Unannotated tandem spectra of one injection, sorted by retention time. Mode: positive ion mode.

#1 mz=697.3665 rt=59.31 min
137.0838;1
139.0610;1
179.1235;1
209.2331;1
305.3113;20
323.2713;100
324.1148;1
340.0014;29
677.9413;1
678.8106;4
679.7631;17
680.3934;63

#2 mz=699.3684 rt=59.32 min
137.0869;2
151.1776;2
179.1763;2
207.2407;3
209.2658;2
323.3441;100
324.2993;44
325.3641;53
340.0693;24
341.0482;11
342.0784;24
600.6210;2
641.4751;2
643.2968;2
679.5447;3
680.7348;9
681.7614;32
682.4933;98

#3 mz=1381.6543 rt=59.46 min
567.7416;28
653.7410;13
771.6717;24
776.8292;36
796.6472;27
804.9625;16
810.8756;21
815.7915;100
839.0240;14
853.8956;15
889.7933;26
899.9905;13
1155.9734;41
1187.6617;15
1301.8925;13
1319.9318;27
1345.1481;16
1363.2365;17

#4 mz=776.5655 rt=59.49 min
95.0855;1
120.9664;7
125.0001;2
145.9981;2
164.0088;18
184.0739;100
185.0774;4
186.0783;2
307.3004;5
385.2750;6
392.2940;1
414.2758;1
445.2711;1
465.2389;6
613.5574;6
635.5389;12
653.5500;2
733.5159;37

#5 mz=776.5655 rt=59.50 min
184.0246;25
184.9891;3
385.3234;6
390.3013;1
392.3464;15
414.3203;8
465.3237;2
483.3766;3
577.6310;2
591.6590;8
613.7424;2
634.6852;1
635.6754;13
653.6979;7
732.8387;6
733.6230;100
734.2537;2
758.6244;3

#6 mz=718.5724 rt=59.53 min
184.0035;90
326.2967;2
339.3061;5
340.3082;8
341.2994;5
364.3005;3
365.2836;4
378.3150;22
379.2935;33
380.3114;19
392.3283;10
393.3317;16
394.3345;9
478.3952;5
480.4735;2
577.6306;100
699.6920;2
700.6855;13

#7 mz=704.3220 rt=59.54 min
131.1149;3
141.1730;3
184.0738;100
206.8005;3
301.8184;3
339.2903;10
340.2950;8
341.2972;6
349.7459;2
365.4142;3
397.4427;3
563.5424;3
659.2396;3
704.3251;37

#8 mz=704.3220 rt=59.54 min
184.0752;75
185.0572;7
339.3244;9
340.3959;17
341.4199;10
363.2733;4
364.3515;75
365.3375;70
366.3457;27
368.3874;4
378.4175;7
393.3603;4
563.6728;100
605.7061;6
643.7782;6
685.7840;19
686.8401;40
687.7714;3

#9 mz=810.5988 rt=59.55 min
95.0856;1
97.1011;1
109.1014;1
125.0000;1
146.9821;100
184.0738;38
265.2532;2
267.2689;1
467.2545;6
469.2695;2
504.3476;2
605.5519;56
627.5332;92
751.5258;29
810.6005;12

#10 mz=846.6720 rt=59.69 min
95.0855;3
97.1016;3
102.9019;2
120.9662;3
124.9995;3
141.9436;2
146.9832;4
150.8564;2
164.0088;7
184.0737;100
516.3298;2
661.6149;16
663.5626;3
684.3593;2
705.5735;16
787.5588;5

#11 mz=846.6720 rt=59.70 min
184.0550;3
661.6846;100
705.6436;16
723.4370;1
786.6328;2
787.6075;12
788.7376;18
803.6679;7

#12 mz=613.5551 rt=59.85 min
262.2224;15
287.2286;15
305.3514;11
307.2905;70
355.1000;14
356.1403;28
357.0391;45
358.0553;40
359.0528;11
469.4852;11
511.6228;12
525.5308;14
539.5182;13
557.3938;60
577.6497;12
594.7698;33
595.6115;100
596.5436;23

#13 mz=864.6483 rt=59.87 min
183.9858;100
522.3914;2
526.4651;4
578.5686;4
653.7620;2
679.6853;17
680.6756;1
681.6193;3
742.7719;2
777.7491;3
782.7381;37
803.7201;1
804.6839;5
805.6581;16
821.4235;2
830.2792;2
846.7868;7
847.7651;4

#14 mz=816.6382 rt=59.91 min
184.0048;100
184.9754;24
186.0396;9
432.3015;1
605.6528;1
631.6705;12
662.7560;1
675.6805;2
693.5967;3
718.6254;2
756.9522;1
757.6115;11
773.7062;6
798.7679;2

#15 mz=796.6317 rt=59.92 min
184.0212;32
528.4188;2
615.7170;2
655.6749;100
735.8015;1
736.6956;13
737.6583;9
752.6292;1

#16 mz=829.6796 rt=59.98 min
184.0325;100
310.3771;2
629.8698;2
630.6622;9
644.7220;3
666.7971;2
667.7576;13
688.7849;1
769.6783;2
770.7462;3
786.6767;10
811.8007;36

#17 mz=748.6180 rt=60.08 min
183.9862;100
184.9647;21
185.9563;9
308.3109;2
364.2686;17
385.3759;6
563.5908;3
605.6639;7
606.6995;15
607.6157;93
624.6858;1
705.6163;3
730.6002;2

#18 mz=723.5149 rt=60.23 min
95.0855;2
106.0130;1
109.1016;2
124.9998;2
146.9820;35
184.0738;100
185.0774;29
186.0779;16
270.8032;1
284.7112;1
296.0239;1
327.1794;2
340.0055;2
441.1708;1
577.4963;2
577.5717;5
599.4875;3
600.2434;1

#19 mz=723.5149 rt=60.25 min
184.0331;24
185.0408;6
186.0073;6
364.3198;5
386.3173;2
577.6468;41
578.6625;3
598.9413;3
599.6133;100
600.6328;7
625.4180;9
664.4639;9
667.5280;3
679.6606;3
681.6058;6
704.9827;6
705.8591;14
706.5246;15

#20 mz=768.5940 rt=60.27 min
184.0240;5
363.3503;4
364.3787;3
378.3385;4
379.3826;7
390.3181;19
406.3755;14
407.3603;3
432.4050;5
563.6361;3
605.7141;2
627.6583;73
670.6933;3
708.8604;6
709.6353;100
710.3205;2
725.6112;12
750.6927;6

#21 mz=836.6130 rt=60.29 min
183.9902;3
651.6446;14
653.6467;18
695.6741;1
777.6129;100
778.7831;1

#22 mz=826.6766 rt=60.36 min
120.9662;3
125.0001;2
164.0089;2
184.0739;100
185.0774;11
186.0781;4
222.0145;5
487.2215;2
605.5495;2
627.5323;3
643.5859;4
685.5529;5
767.5792;3
783.5285;5

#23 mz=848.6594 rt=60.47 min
125.0001;1
184.0738;18
848.6601;100

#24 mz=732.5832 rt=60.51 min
95.0855;5
97.1012;4
109.1013;4
184.0738;100
266.2853;5
267.2879;5
339.2901;25
340.2935;43
341.2965;27
364.2620;6
365.2656;9
366.2680;5
367.3218;33
368.3251;63
369.3279;44
392.2929;4
393.2971;7
394.2988;4

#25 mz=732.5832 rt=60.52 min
184.0299;17
267.3129;3
339.3541;13
340.3430;18
341.3354;11
364.3448;77
365.3201;100
366.2985;51
367.3674;18
368.3601;30
369.3575;20
392.3508;53
393.3528;83
394.3439;46
419.3976;3
591.6386;4
713.6902;10
714.6483;50

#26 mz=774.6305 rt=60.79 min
124.9999;1
184.0737;100
185.0772;16
186.0779;5

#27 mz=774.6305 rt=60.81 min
184.0026;100
185.0048;19
185.9974;4
504.5167;2
505.4157;4
506.5378;1
509.4417;1
533.4811;2
731.6151;5

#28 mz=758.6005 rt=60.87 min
184.0454;45
339.3678;7
340.3376;12
341.3585;6
365.4163;5
367.3866;14
368.3924;25
369.4082;17
390.3554;66
391.3544;100
392.3560;53
418.3949;34
419.3906;62
420.3938;40
447.4578;4
617.7067;30
739.8200;5
740.7451;39

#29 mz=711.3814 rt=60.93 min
223.2544;2
307.3825;3
308.3565;4
319.3569;27
337.3185;100
340.0228;32
441.2794;8
442.3281;13
564.6432;9
565.6356;15
586.6069;4
587.6102;8
590.6720;31
591.6328;26
612.6326;34
613.6234;19
692.6544;6
694.2666;68

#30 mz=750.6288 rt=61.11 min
125.0002;1
146.9824;1
184.0739;100
185.0775;23
186.0783;10
294.3152;1
626.5857;10
707.4958;1

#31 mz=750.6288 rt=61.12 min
183.9767;100
184.9502;27
185.9493;9
364.3135;2
626.6355;15
707.4748;1

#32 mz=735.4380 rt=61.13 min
95.0855;6
97.1011;3
109.1013;5
111.1169;2
121.1015;2
123.1170;3
125.0000;2
135.1172;1
137.1325;1
146.9821;16
184.0737;100
185.0773;12
294.3159;2
307.2998;5
322.0145;7
589.5584;1
611.5367;1

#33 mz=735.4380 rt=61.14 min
184.0165;76
185.0135;7
307.3683;3
322.0227;27
361.4048;35
379.3869;100
394.3519;2
395.3708;2
589.6542;22
591.7327;4
592.6900;15
593.6920;39
594.6692;36
611.6237;38
615.6317;4
637.7050;7
716.7697;5
718.3240;39

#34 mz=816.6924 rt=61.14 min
125.0000;5
184.0738;100
185.0773;29
186.0781;18
187.0816;2

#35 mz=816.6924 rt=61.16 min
183.9968;100
185.0047;35
186.0096;22
187.0770;3
631.6863;11
662.7983;1
675.6647;2
718.5413;1
757.5632;9
773.6689;9
795.0806;2
797.5255;3
798.7926;29
799.7845;1
807.8594;1

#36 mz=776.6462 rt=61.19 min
184.0021;100
184.9782;19
185.9898;5
652.6719;63
733.6028;2

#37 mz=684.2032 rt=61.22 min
147.0660;7
149.0452;29
207.0331;7
221.0850;44
223.0642;7
225.0436;29
239.0956;15
266.9997;8
281.0519;18
285.0103;20
299.0625;13
341.0186;100
355.0710;70
359.0294;83
400.9857;16
418.9964;5
429.0895;42
475.0045;8

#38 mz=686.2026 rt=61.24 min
149.0453;76
221.0850;69
223.0806;22
225.0439;56
239.0957;25
281.0521;23
285.0104;35
341.0186;97
342.0192;54
343.0166;100
355.0712;48
356.0722;31
357.0687;55
359.0295;78
360.0302;48
361.0274;80
402.9842;22
431.0888;22

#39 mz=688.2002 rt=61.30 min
149.0454;42
221.0850;35
223.0807;35
225.0438;27
341.0186;31
342.0189;33
343.0164;100
344.0165;38
345.0150;38
357.0689;67
358.0686;28
359.0580;29
360.0298;28
361.0275;83
362.0273;32
363.0250;33
431.0887;34
433.0858;30

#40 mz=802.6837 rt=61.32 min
184.0257;26
185.0289;2
442.3629;3
481.3990;2
622.7302;1
640.7042;100
641.3062;4
661.6743;7
679.6883;3
759.6061;36
784.8498;1

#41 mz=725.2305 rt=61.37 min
361.3401;26
362.3400;11
364.2963;100
365.2757;27
468.5027;3
578.7120;7
584.6981;3
600.6231;16
601.7476;8
627.6957;15
643.6260;3
666.5458;26
681.4802;26
682.5932;14
706.5959;21
707.6179;29
708.6520;6
717.0809;4

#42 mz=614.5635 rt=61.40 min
283.3408;2
311.3241;1
312.2577;2
313.3000;27
314.3146;44
315.2944;30
339.3403;17
340.3410;36
341.3253;27
343.3995;1
355.0676;2
357.2770;2
359.2398;1
577.6570;3
579.5983;95
595.7609;6
596.7582;16
597.6008;100

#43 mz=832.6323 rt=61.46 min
91.0541;4
93.0697;5
95.0853;5
105.0699;4
107.0857;3
109.1015;3
119.0858;5
121.1012;4
131.0857;3
133.1016;4
145.1018;3
147.1178;2
184.0738;40
185.0775;3
348.3636;12
361.2743;2
387.2900;100
446.3402;22

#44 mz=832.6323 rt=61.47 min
184.0246;1
387.3127;26
446.3660;100
472.3950;6
633.6692;2
647.7325;1
691.6955;5
773.5840;2
814.6800;12

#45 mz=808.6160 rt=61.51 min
361.2907;4
362.3062;6
387.3385;20
388.3225;31
389.3446;16
420.3633;75
421.3593;100
422.3621;46
446.3901;22
447.4001;36
448.3800;20
625.5585;4
628.6788;24
646.7590;12
667.6597;98
749.5558;34
789.6948;13
790.6998;30

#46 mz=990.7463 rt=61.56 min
591.8468;7
606.5585;6
616.7733;8
622.5352;10
631.7172;5
648.9022;82
666.6323;8
686.0845;10
794.7172;8
810.7847;50
829.0262;16
830.1853;7
903.7833;6
908.7137;7
933.1548;8
947.8687;6
972.8137;100
974.0380;12

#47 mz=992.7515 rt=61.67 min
608.4116;15
635.7802;16
645.4995;13
649.7789;28
650.8517;11
739.4407;9
797.1695;16
810.6306;39
812.9359;17
852.8433;10
856.1441;14
857.8567;11
880.1339;11
930.9269;13
932.8726;11
933.8970;11
974.8570;100
976.1677;15

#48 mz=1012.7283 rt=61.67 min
365.1070;1
484.3249;1
646.3798;1
688.6223;1
850.6762;64
851.6802;7
1012.7298;100

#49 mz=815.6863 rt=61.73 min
184.0361;100
184.9813;26
186.0048;7
630.6925;4
661.8890;1
717.5725;2
756.7897;1
757.7766;1
796.9708;2
797.8125;23

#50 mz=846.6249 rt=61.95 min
95.0853;2
97.1012;1
121.1015;1
125.0009;2
146.9821;60
164.0094;1
167.9795;2
184.0738;52
185.0772;3
386.2788;1
398.3977;1
478.0358;1
492.3823;1
641.5880;26
661.6153;8
663.5701;79
705.5825;2
787.5624;100

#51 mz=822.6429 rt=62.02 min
97.1011;1
120.9663;7
125.0000;2
146.9822;13
164.0088;20
184.0738;100
264.2692;1
441.2390;1
617.5884;18
639.5707;14
642.6205;1
659.5983;15
681.5808;27
699.5906;1
763.5620;65
779.5576;11
822.6371;19

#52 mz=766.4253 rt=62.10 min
95.0854;4
120.9662;19
121.1014;5
146.9820;16
164.0086;28
184.0737;100
185.0771;5
186.0781;5
279.2683;7
293.2849;4
294.3169;5
321.3154;5
441.2388;4
603.5748;8
625.5632;6
668.4764;14
707.4998;11
723.5316;22

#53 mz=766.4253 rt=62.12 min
183.9991;9
400.3503;3
406.4449;7
414.4451;3
428.5027;4
603.6785;3
625.5800;21
641.7816;4
642.7214;3
643.6357;6
668.5673;14
707.5495;48
708.2453;2
722.7007;3
723.6138;100
724.2571;3
748.7465;3
749.6238;4

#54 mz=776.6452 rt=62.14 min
184.0767;100
185.0231;20
186.0260;5
635.8099;1
652.7006;12

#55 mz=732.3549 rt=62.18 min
183.9853;100
339.3365;4
340.3650;6
364.2963;4
365.2643;6
368.3779;2
392.3131;17
393.3344;33
394.3780;24
406.3957;1
476.3464;1
591.6044;84
592.4174;1
672.7943;2
713.8409;2
714.7609;12

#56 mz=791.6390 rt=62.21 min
184.0320;100
185.0132;15
186.0992;3
605.7053;2
606.6790;20
693.7448;1
731.6983;1
772.8442;2
773.7942;2

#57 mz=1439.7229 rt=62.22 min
554.4889;25
591.9171;30
606.8242;31
733.6161;18
734.8573;97
767.8495;35
775.7982;77
779.4160;26
788.7233;16
820.7661;41
835.8865;20
838.8724;81
892.6650;85
1239.2246;100
1352.2737;86
1401.7461;77
1420.8256;16

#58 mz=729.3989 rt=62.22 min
335.3667;21
339.3239;12
341.9857;30
344.0873;16
351.2805;64
352.3375;63
354.4017;17
365.4328;15
390.4377;29
391.3730;21
392.3983;34
413.1736;9
524.8417;10
538.4399;12
553.3491;12
669.5096;13
711.5758;52
712.5141;100

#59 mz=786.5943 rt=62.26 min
184.0304;100
184.7973;2
393.3903;3
394.3837;2
422.4872;1
423.3823;1
504.4911;1
601.6663;2
624.7411;24
644.7761;4
645.7407;10
663.7083;2
688.8121;1
725.6349;1
726.6918;13
727.7414;5
767.9053;3
768.8831;2

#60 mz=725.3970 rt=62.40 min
237.2932;1
263.2902;1
277.3161;2
340.0373;25
350.6649;7
351.4169;100
362.4058;1
364.4216;3
365.3264;3
666.6357;3
681.7282;2
705.5292;1
706.8804;6
708.3169;49

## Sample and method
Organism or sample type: Homo sapiens
MS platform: LTQ Orbitrap Velos
Run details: method: lipidomics, positive mode; time: 0 hours; material: Calu-3 2B4 cells; treatment: icMERS-CoV infection
Project: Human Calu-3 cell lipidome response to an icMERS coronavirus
